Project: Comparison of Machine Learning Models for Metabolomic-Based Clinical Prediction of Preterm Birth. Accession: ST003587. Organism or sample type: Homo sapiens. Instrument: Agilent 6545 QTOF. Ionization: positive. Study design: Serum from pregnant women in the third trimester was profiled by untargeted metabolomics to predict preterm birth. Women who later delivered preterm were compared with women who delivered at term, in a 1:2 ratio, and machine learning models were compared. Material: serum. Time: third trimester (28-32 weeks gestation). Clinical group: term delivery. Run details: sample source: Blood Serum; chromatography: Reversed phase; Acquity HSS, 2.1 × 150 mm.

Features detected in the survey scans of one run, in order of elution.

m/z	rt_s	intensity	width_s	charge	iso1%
696.456	529	8.5e2	12	-	-
331.141	530	9.0e2	3	-	-
453.244	530	2.7e3	3	1	23
163.585	530	2.3e3	4	-	-
381.736	530	7.8e2	12	-	-
412.319	530	2.5e3	5	1	32
431.261	530	1.0e3	5	-	-
269.171	530	7.0e2	4	-	-
777.393	531	3.2e3	2	1	37
695.453	531	2.6e3	12	-	-
335.145	531	7.1e2	7	-	-
339.213	531	4.3e3	3	1	17
432.250	531	2.6e3	4	1	20
233.586	531	1.9e3	4	2	34
160.562	531	1.8e3	3	-	-
172.169	531	1.6e3	4	-	-
254.100	531	1.2e3	4	-	-
823.377	531	8.9e2	3	1	45
795.358	531	8.2e2	3	-	-
404.218	531	7.6e2	3	-	-
299.220	531	5.9e2	4	-	-
181.075	532	1.1e3	4	-	-
483.302	532	8.3e2	10	-	-
666.413	533	6.1e2	14	-	-
586.359	533	5.7e2	13	-	-
564.346	534	8.5e2	13	-	-
651.427	534	3.9e3	11	1	29
450.216	534	5.9e2	5	-	-
319.187	534	8.5e2	15	-	-
644.401	534	7.1e2	12	2	67
461.287	535	7.2e2	8	-	-
449.213	535	2.8e3	5	-	-
335.181	536	1.7e3	5	1	25
296.161	536	1.6e3	5	-	-
316.187	536	1.2e3	3	-	-
267.155	536	9.7e2	4	-	-
251.197	536	9.0e2	5	-	-
351.176	536	6.4e2	5	-	-
247.166	536	1.4e3	6	-	-
501.176	536	6.3e2	4	-	-
